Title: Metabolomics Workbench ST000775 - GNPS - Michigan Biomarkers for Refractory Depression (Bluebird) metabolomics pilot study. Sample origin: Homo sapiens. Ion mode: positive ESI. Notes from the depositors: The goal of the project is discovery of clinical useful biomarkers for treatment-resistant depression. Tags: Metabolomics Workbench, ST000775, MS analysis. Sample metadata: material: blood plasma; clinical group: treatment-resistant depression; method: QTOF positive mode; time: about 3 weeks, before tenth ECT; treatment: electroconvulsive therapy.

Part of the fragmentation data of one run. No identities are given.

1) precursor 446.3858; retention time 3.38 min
446.3850 (999), 59.0623 (560), 60.0658 (124), 165.0897 (109), 429.3243 (90), 309.2127 (65), 405.2450 (37), 217.0253 (34), 195.0295 (26), 177.0860 (25), 428.3587 (19), 428.3792 (19), 411.3240 (19), 405.2215 (19), 71.0885 (16), 100.1096 (14), 98.9761 (14), 181.1546 (12)

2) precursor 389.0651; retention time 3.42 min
195.0361 (999), 116.9683 (294), 371.0544 (198), 389.0672 (94), 134.9788 (43), 152.9897 (23)

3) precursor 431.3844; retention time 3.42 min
237.0826 (999), 195.0350 (648), 116.9671 (198), 431.3807 (86), 134.9786 (57), 152.9898 (33), 326.9898 (30), 161.0342 (21)

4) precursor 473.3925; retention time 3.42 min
473.3903 (999), 195.0344 (935), 279.0918 (864), 116.9699 (652), 88.0782 (405), 279.1065 (391), 455.3222 (256), 413.0363 (183), 385.1714 (118), 59.0608 (115), 333.0688 (110), 293.8688 (51), 237.0854 (46)

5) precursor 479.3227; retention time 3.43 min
461.3844 (999), 479.3282 (937), 59.0627 (583), 443.3793 (413), 396.9852 (164), 141.0700 (145), 195.0341 (130), 314.9855 (118), 425.3557 (109), 415.3816 (92), 425.3760 (91), 323.2274 (68), 140.0735 (67), 415.3647 (64), 176.0667 (59), 332.9966 (58), 136.0741 (52), 164.0723 (49)

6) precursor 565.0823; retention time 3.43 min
371.0544 (999), 195.0364 (339), 329.0084 (167), 478.3862 (99), 310.9979 (64), 565.0827 (49), 478.4079 (38), 116.9654 (33), 353.0411 (23), 252.9527 (22)

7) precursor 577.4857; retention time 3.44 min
478.3885 (999), 460.3775 (363), 559.4715 (219), 195.0389 (106), 455.2078 (62), 140.0717 (62), 517.2557 (59), 442.3694 (48), 442.3851 (43), 414.3801 (33), 541.4842 (27), 164.0682 (25), 59.0613 (20)

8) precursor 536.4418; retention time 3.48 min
478.3886 (999), 536.4416 (854), 460.3804 (442), 442.3670 (140), 281.0522 (76), 59.0626 (60), 519.1392 (38), 414.3732 (37), 478.2028 (34), 195.0366 (27), 415.9715 (23), 415.0251 (23), 503.1176 (21)

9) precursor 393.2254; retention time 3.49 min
376.2603 (999), 149.0207 (358), 286.9846 (167), 393.2196 (87), 167.0347 (71), 302.1863 (57), 302.2010 (57), 59.0616 (55), 275.1717 (54), 150.0327 (54), 100.1128 (49), 376.2930 (42), 151.0206 (40), 150.0462 (40), 150.0221 (26), 59.0719 (25)

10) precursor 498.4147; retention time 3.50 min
463.3749 (999), 445.3654 (706), 177.0925 (147), 427.3653 (140), 399.3668 (107), 372.9621 (70), 399.2470 (63), 167.0831 (47), 417.3843 (46), 385.3457 (44), 403.3562 (41), 184.0830 (37), 139.0767 (35), 337.2283 (33), 426.0179 (28), 409.3529 (27), 399.3465 (27), 193.0819 (25)

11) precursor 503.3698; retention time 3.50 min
485.3731 (999), 443.2841 (841), 383.2581 (497), 309.2127 (319), 338.9973 (301), 323.2352 (261), 327.2231 (197), 323.2188 (196), 443.1773 (153), 382.2518 (142), 443.2531 (76)

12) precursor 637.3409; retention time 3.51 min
637.3406 (999), 581.2745 (109), 353.1913 (70), 628.9608 (32), 581.2399 (32), 525.1892 (32), 577.3036 (28), 525.2239 (28), 165.0288 (22), 297.1270 (19), 601.4108 (16), 581.2265 (15), 472.9793 (13), 133.0837 (13), 177.1077 (11), 241.0605 (10), 577.1094 (9), 533.2542 (8)

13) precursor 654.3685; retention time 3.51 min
637.3378 (999), 581.2681 (147), 654.3650 (139), 353.1893 (53), 525.1904 (39)

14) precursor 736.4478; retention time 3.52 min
736.4457 (999), 637.3445 (686), 637.3074 (103), 581.2954 (59), 353.1947 (48), 100.1141 (43), 581.2617 (37), 719.5086 (33)

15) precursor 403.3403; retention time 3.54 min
385.3282 (999), 280.9249 (188), 386.3396 (170), 343.2607 (160), 342.9583 (160), 209.1680 (106), 258.0080 (77), 254.9522 (77), 343.1612 (71), 322.9994 (52), 174.9666 (51), 298.9985 (50), 268.2720 (47), 194.9290 (45), 149.1350 (39), 175.1449 (38), 327.0789 (38), 167.0815 (37)

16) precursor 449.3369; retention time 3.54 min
449.3373 (999), 59.0628 (905), 195.0327 (159), 387.0889 (71), 372.1111 (70), 243.0144 (56), 238.9634 (56), 414.2903 (55), 116.9649 (39), 389.2458 (36), 388.9424 (36), 359.2035 (34), 222.8830 (27)

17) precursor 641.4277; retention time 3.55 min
219.1743 (999), 448.3915 (306), 582.3917 (158), 195.0372 (107), 253.0953 (63), 219.1956 (56), 59.0631 (48), 371.0547 (47), 458.3861 (38), 389.0636 (37), 624.4093 (28), 588.5345 (27)

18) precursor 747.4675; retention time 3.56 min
618.3185 (999), 747.4590 (431), 506.1875 (411), 674.3761 (401), 562.2527 (389), 276.0999 (225), 438.2071 (225), 600.3052 (168), 730.4577 (110), 730.4269 (108), 382.1355 (92), 544.2592 (72), 276.1116 (70), 562.2918 (59), 294.1048 (53), 163.1123 (48), 456.2046 (48), 618.3701 (44)

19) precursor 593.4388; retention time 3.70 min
593.4414 (999), 584.9305 (140), 195.0350 (99), 133.0860 (69), 89.0595 (42), 558.4624 (34), 177.1126 (29), 533.3560 (26), 458.7883 (25), 576.4811 (24), 221.1394 (22), 279.2293 (17), 265.1612 (14), 584.9685 (14), 184.0755 (12), 450.2787 (9), 353.2116 (8), 341.3296 (8)

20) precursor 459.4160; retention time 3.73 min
459.4197 (999), 59.0639 (625), 338.9606 (67), 314.1464 (65), 371.1804 (62), 385.2117 (54), 251.0028 (51), 338.9842 (50), 192.8794 (38), 190.9458 (38), 401.3673 (37), 371.1641 (35), 147.0766 (22), 354.9722 (17)

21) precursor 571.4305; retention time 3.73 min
571.4369 (999), 562.9261 (128), 554.4246 (106), 371.2350 (70), 554.4608 (66), 195.0377 (55), 89.0603 (54), 511.3775 (51), 133.0844 (47), 451.3558 (42), 563.4133 (33), 426.9845 (29), 337.2079 (26), 341.3447 (25), 372.2345 (22), 509.1404 (19), 362.8382 (16), 243.1541 (13)

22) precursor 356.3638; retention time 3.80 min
59.0637 (999), 321.1742 (212), 256.1365 (190), 253.1431 (165), 161.0990 (113), 249.1734 (94), 88.0828 (56)

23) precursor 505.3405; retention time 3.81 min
505.3378 (999), 496.8884 (342), 59.0636 (158), 382.8980 (90), 444.9456 (73), 89.0630 (43), 195.0324 (32), 133.0945 (27), 89.0550 (11)

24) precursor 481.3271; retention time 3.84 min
327.2916 (999), 446.3741 (789), 421.2748 (326), 167.0686 (290), 428.3525 (247), 169.0205 (230), 195.0351 (180), 256.9978 (140), 445.3731 (136), 428.3749 (133), 463.3152 (123), 168.0699 (119), 420.9688 (113), 223.0580 (110), 410.3571 (87), 59.0620 (84), 256.9572 (80), 275.0160 (79)

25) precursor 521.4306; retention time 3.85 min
521.4243 (999), 195.0304 (413), 59.0618 (386), 341.2343 (97), 59.0698 (87), 443.2714 (82), 480.2914 (29), 356.9507 (25), 174.1453 (17)

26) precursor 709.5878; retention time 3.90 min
425.3109 (999), 709.5923 (492), 692.5710 (330), 175.1319 (97), 233.1743 (59), 117.0928 (52), 291.2132 (51), 692.3579 (25), 651.3402 (24), 649.4614 (24)

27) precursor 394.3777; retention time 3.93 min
59.0626 (999), 394.3795 (483), 232.9828 (176), 377.2622 (160), 293.0050 (151), 195.1215 (133), 377.3272 (102), 146.8715 (34), 250.9945 (28), 377.3015 (26)

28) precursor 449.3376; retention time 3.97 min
449.3401 (999), 59.0624 (804), 238.9464 (58), 243.0165 (34), 241.0674 (33), 195.0330 (28), 329.0423 (23), 195.0451 (22), 389.3417 (22), 254.0920 (20), 407.2371 (19), 391.0143 (19), 388.9073 (18), 116.9650 (18), 344.9528 (17)

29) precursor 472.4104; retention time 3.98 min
472.4118 (999), 59.0617 (315), 413.2715 (236), 409.4131 (96), 414.2433 (77), 243.1243 (59), 167.1408 (49), 431.2674 (39), 412.3038 (38), 352.1856 (18)

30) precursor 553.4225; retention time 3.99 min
553.4171 (999), 59.0638 (168), 493.3743 (86), 495.2915 (69), 518.4567 (50), 535.3931 (41), 500.4339 (39), 386.9379 (35), 495.3905 (29), 493.2818 (29), 449.2638 (28), 222.0809 (26), 356.0738 (25), 291.0667 (23), 536.3994 (20), 449.2444 (19), 377.1891 (17), 500.4639 (10)

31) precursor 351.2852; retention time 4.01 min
351.2876 (999), 293.0032 (177), 232.9808 (122), 195.0408 (103), 128.9549 (84), 148.8895 (76), 221.0079 (75), 244.9406 (69), 149.0242 (65), 333.3085 (43), 59.0639 (37), 157.1118 (33), 333.1959 (32), 162.9297 (30), 246.8694 (28), 205.0118 (25), 247.0457 (23), 244.9239 (23)

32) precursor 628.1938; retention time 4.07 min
371.1008 (999), 355.0688 (874), 628.1930 (535), 445.1205 (305), 223.0630 (237), 281.0503 (214), 267.0008 (201), 341.0188 (171), 429.0882 (167), 297.0831 (97), 593.1618 (89), 207.0318 (52), 611.1749 (51), 389.1142 (37), 241.0684 (32), 285.0093 (28), 415.2500 (25), 268.9771 (24)

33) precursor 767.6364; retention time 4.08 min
483.3516 (999), 767.6317 (579), 750.6064 (326), 233.1749 (92), 175.1320 (80), 291.2191 (44), 117.0915 (43), 349.2584 (25)

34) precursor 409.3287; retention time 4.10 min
409.3280 (999), 149.0235 (219), 392.2871 (178), 150.0272 (135), 167.0338 (44), 215.1261 (23), 392.3143 (15), 374.3082 (14), 168.0363 (12), 168.0459 (11), 226.9478 (9), 195.0333 (8), 242.8821 (7), 57.0713 (7), 195.1191 (7), 280.1562 (7), 279.1590 (6), 151.9165 (6)

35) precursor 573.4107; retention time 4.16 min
573.4073 (999), 195.0336 (222), 59.0624 (209), 413.2627 (28), 411.0536 (28), 556.3267 (22), 556.4133 (22), 195.0550 (19), 502.4515 (10), 476.3247 (10), 116.9714 (10), 450.9943 (10), 149.0281 (6)

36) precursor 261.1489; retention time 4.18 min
98.9757 (999), 201.0394 (417), 159.9986 (308), 158.9967 (260), 99.9807 (242), 141.0052 (197), 160.0372 (171), 141.0424 (139), 140.0028 (127), 220.0623 (110), 159.0324 (88), 226.1937 (86), 116.9859 (55), 218.1049 (38), 201.0883 (36), 200.0609 (36), 166.1315 (33), 59.0624 (33)

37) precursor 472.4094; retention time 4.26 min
472.4089 (999), 59.0629 (446), 413.2621 (337), 149.0188 (130), 437.3558 (112), 341.2943 (79), 455.2697 (68), 455.3781 (68), 412.2825 (65), 409.4067 (65), 100.1141 (56), 431.3438 (44), 411.9745 (43), 351.2554 (40), 352.2520 (20)

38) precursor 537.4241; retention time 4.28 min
537.4265 (999), 59.0628 (235), 195.0337 (141), 477.3190 (44), 535.7352 (37), 477.2111 (34), 116.9702 (33), 504.1084 (32), 417.1549 (28), 337.2105 (19), 375.3030 (17), 100.1120 (15), 433.2923 (15), 239.0006 (14), 372.9542 (12), 477.3513 (12), 433.0205 (11), 416.0335 (11)

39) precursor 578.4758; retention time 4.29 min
561.4834 (999), 479.3728 (190), 543.4847 (166), 525.4610 (56), 419.3541 (51), 543.4601 (44), 279.2335 (40), 477.4022 (31), 321.2748 (25), 391.3605 (25), 384.2788 (25), 463.3756 (24), 423.3527 (23)

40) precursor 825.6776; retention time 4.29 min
541.3920 (999), 825.6750 (636), 808.6516 (343), 175.1336 (85), 233.1747 (65), 291.2161 (37), 117.0915 (36), 349.2628 (33)

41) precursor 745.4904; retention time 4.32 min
219.1743 (999), 745.4832 (930), 728.4598 (127), 163.1113 (44), 203.1423 (25), 672.3987 (25)

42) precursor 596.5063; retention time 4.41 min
596.5083 (999), 579.4872 (421), 561.4935 (190), 543.4778 (87), 419.3552 (56), 327.2020 (52), 133.0848 (39), 341.3408 (26), 525.4641 (21), 402.1988 (20), 177.1107 (18), 489.0669 (17), 100.1117 (16), 89.0652 (15), 89.0596 (15), 385.3655 (13), 561.5363 (12), 536.2922 (10)

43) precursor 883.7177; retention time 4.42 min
599.4350 (999), 883.7187 (806), 866.6895 (310), 175.1326 (78), 233.1744 (69), 291.2172 (40), 349.2586 (31), 117.0917 (28), 407.2986 (24)

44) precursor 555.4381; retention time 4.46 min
555.4355 (999), 59.0633 (229), 390.9725 (205), 372.0986 (200), 355.0721 (145), 356.0794 (126), 371.1019 (126), 538.4405 (119), 223.0621 (104), 537.4208 (79), 372.1218 (77), 281.0469 (72), 546.8304 (67), 208.0427 (66), 195.0379 (56), 391.0007 (53), 525.2363 (52), 224.0645 (51)

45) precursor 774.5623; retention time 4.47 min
774.5591 (999), 756.5571 (508), 184.0743 (222), 772.0948 (10)

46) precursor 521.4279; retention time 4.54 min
521.4276 (999), 59.0629 (835), 195.0368 (669), 360.3271 (556), 116.9669 (223), 461.3542 (222), 459.2894 (177), 461.2993 (142), 184.0732 (140), 417.3675 (135), 503.3253 (111), 503.3633 (111), 404.3401 (100), 376.3055 (96), 504.4008 (74), 459.7357 (71), 71.0505 (56), 504.3199 (37)

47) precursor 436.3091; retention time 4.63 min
436.3123 (999), 376.2896 (710), 419.3142 (213), 149.0236 (145), 419.3823 (59), 419.1780 (52), 362.2861 (52), 365.2788 (49), 85.0995 (47), 374.2761 (46), 394.2803 (44), 275.1631 (40), 71.0892 (38), 394.3034 (37), 352.2542 (32), 338.2346 (31), 310.2068 (30), 418.3434 (28)

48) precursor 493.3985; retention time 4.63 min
493.3942 (999), 476.3100 (672), 59.0623 (484), 239.0087 (210), 217.0202 (165), 364.1939 (160), 195.0344 (156), 433.0303 (116), 419.2272 (115), 238.9963 (108), 308.1118 (98), 433.0082 (58), 307.1006 (49)

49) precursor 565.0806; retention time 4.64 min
371.0524 (999), 195.0359 (197), 329.0047 (162), 310.9893 (93), 268.9481 (40), 116.9726 (26)

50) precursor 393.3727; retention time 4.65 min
376.2566 (999), 109.1018 (460), 149.0245 (376), 150.0263 (214), 279.1546 (86), 293.1891 (80), 151.0271 (71), 267.2851 (64), 232.9804 (62), 302.2002 (52), 67.0562 (49), 195.0355 (41), 302.1806 (41), 275.1887 (39), 128.9564 (32), 273.0099 (31), 267.2603 (31), 114.0615 (30)

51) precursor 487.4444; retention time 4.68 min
487.4484 (999), 59.0619 (655), 445.3667 (466), 427.0057 (264), 445.3820 (236), 195.0446 (149), 383.0657 (146), 165.0852 (82), 431.3461 (66), 427.0268 (66), 427.3456 (66), 232.9824 (65), 357.0518 (60), 339.0446 (59), 320.9156 (57), 270.2316 (53), 470.4136 (46), 470.1902 (46)

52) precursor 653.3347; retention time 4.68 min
653.3346 (999), 537.1119 (210), 447.1723 (123), 447.1494 (109), 636.4120 (98), 391.0919 (89), 459.3707 (69), 195.0347 (63), 531.0079 (60), 439.1353 (54), 353.1861 (49), 241.0671 (40), 184.0762 (35), 635.3372 (33), 237.0836 (30), 383.1917 (25), 530.9152 (15), 460.4255 (14)

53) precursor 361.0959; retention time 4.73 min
361.0981 (999), 240.9861 (354), 163.0764 (218), 279.1140 (209), 228.9982 (172), 287.0205 (154), 91.0530 (152), 129.0087 (104), 154.9401 (85), 147.0175 (83), 147.0303 (55), 223.0760 (34), 57.0769 (17)

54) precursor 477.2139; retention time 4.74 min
417.1601 (999), 335.1794 (495), 361.0948 (379), 279.1134 (254), 305.0321 (185), 223.0518 (179), 271.2059 (175), 215.1426 (88), 243.1747 (49), 213.1629 (37), 59.0632 (33), 477.2146 (31), 193.0395 (30), 159.0791 (28), 205.0407 (23)

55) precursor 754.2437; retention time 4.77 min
754.2431 (999), 621.3102 (402), 694.3707 (318), 695.2186 (271), 565.2262 (142), 621.2722 (132), 737.2399 (132), 698.1888 (117), 694.3358 (87), 59.0614 (87), 509.1823 (75), 694.3945 (70), 133.0917 (69), 134.0651 (64), 643.2952 (34), 639.3387 (34), 566.2524 (32), 116.1101 (31)

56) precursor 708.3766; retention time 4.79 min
708.3778 (999), 621.3082 (144), 88.0765 (107), 509.1844 (17), 565.2492 (14), 706.1129 (7)

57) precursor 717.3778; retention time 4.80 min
717.3762 (999), 97.0764 (551), 184.0729 (383), 621.3055 (205), 643.2589 (58), 643.3036 (44), 537.5074 (40), 184.0978 (39), 509.1851 (39), 700.5010 (30), 125.0020 (19), 96.0828 (17), 699.4424 (15), 699.5768 (15)

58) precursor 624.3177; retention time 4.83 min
624.3179 (999), 512.1918 (162), 568.2537 (147), 511.1945 (101), 567.2592 (50), 456.1336 (37), 455.1226 (36), 337.1846 (24), 336.1828 (24), 510.1946 (23), 224.0545 (22), 223.0498 (21), 225.0583 (21), 272.2081 (19), 454.1256 (18), 280.1185 (17), 273.2127 (16), 281.1201 (15)

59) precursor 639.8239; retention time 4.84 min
622.3128 (999), 510.1899 (466), 623.3188 (466), 566.2519 (356), 509.1863 (167), 454.1274 (126), 511.1933 (93), 223.0524 (87), 567.2541 (85), 453.1243 (74), 336.1822 (74), 279.1151 (68), 335.1781 (60), 565.2474 (57), 280.1187 (56), 272.2096 (47), 224.0561 (43), 271.2069 (36)

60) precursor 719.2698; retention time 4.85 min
719.2762 (999), 184.0733 (300), 701.5359 (28), 701.5702 (22), 453.0824 (17), 465.3382 (15), 367.1020 (14), 677.2441 (14), 451.1653 (13), 659.2552 (11), 717.2977 (7), 124.9953 (7), 325.1009 (7), 599.4284 (7)

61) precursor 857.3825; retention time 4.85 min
237.0828 (999), 857.3788 (406), 195.0356 (215), 116.9672 (33), 719.2816 (28)

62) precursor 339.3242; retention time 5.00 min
256.9688 (999), 158.9950 (774), 219.0132 (629), 339.3251 (586), 279.0686 (345), 98.9760 (294), 322.2719 (247), 180.9753 (185), 279.0992 (153), 257.0054 (147), 159.0268 (130), 71.0884 (77), 100.1139 (69), 195.0320 (62), 114.9607 (49), 237.0811 (35), 59.0649 (35), 55.0581 (34)

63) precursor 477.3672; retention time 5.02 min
59.0625 (999), 335.1741 (176), 195.0335 (96), 57.0732 (52)

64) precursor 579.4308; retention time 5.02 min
487.3811 (999), 487.3675 (850), 428.3642 (831), 503.3699 (674), 427.3606 (478), 445.3741 (439), 579.4229 (417), 546.4370 (378), 428.3904 (287), 487.3988 (255), 59.0609 (222), 543.4918 (162), 191.1066 (160), 545.4365 (108), 544.4810 (108), 427.3456 (96), 414.9852 (94), 195.0325 (65)

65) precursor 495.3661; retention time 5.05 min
419.3525 (999), 495.3693 (686), 153.0537 (250), 125.0597 (118), 169.0479 (74), 363.3311 (57)

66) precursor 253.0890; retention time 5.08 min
195.0363 (999), 116.9682 (700), 59.0631 (283), 253.0908 (102), 134.9790 (56), 152.9895 (33), 114.9525 (28), 88.9374 (26)

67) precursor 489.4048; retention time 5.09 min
237.0800 (999), 195.0364 (715), 489.4061 (519), 428.3697 (329), 116.9700 (286), 59.0638 (282), 295.1492 (227), 295.1320 (205), 454.3402 (169), 429.3563 (110), 405.2934 (107), 428.3909 (82), 59.0775 (61), 431.1083 (55)

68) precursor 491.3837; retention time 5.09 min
491.3831 (999), 59.0637 (505), 353.2278 (137), 280.9841 (81), 101.1163 (73), 100.1133 (49)

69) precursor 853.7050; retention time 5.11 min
541.3932 (999), 853.7099 (652), 836.6906 (259), 233.1749 (92), 175.1336 (85), 117.0931 (52), 291.2105 (51), 541.4517 (47), 407.2961 (27), 697.5024 (27), 687.7673 (27), 184.0773 (25), 291.2285 (23)

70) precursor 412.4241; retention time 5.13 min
232.9834 (999), 59.0623 (925), 412.4271 (904), 293.0073 (796), 218.0239 (512), 395.3932 (290), 100.1142 (273), 217.0138 (215), 251.0016 (205), 352.0356 (167), 83.0880 (111), 292.0104 (111), 146.8729 (78), 217.0291 (72), 205.1888 (70), 109.1010 (68), 250.9770 (51), 395.2515 (32)

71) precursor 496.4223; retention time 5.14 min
496.4207 (999), 283.1763 (463), 479.3940 (286), 455.3095 (257), 419.3467 (244), 406.2346 (197), 455.3275 (164), 184.0714 (156), 479.3672 (152), 155.0687 (152), 403.3665 (142), 133.0875 (141), 89.0625 (107), 283.1973 (72), 406.2649 (69), 307.3071 (60), 167.0697 (55), 449.3035 (54)

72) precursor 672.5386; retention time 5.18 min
358.2441 (999), 512.4340 (972), 655.4490 (684), 530.4354 (666), 376.2663 (173), 512.4136 (151), 184.0728 (121), 59.0623 (103), 520.3823 (102), 195.0339 (93)

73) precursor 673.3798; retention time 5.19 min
195.0311 (999), 479.3936 (392), 59.0612 (69)

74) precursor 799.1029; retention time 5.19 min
411.0450 (999), 217.0173 (616), 605.0753 (421), 587.0622 (193), 799.1148 (158), 781.5370 (73), 184.0735 (59), 697.5563 (51), 781.0991 (36), 221.7425 (27), 780.5542 (25), 185.0762 (23), 781.5231 (22)
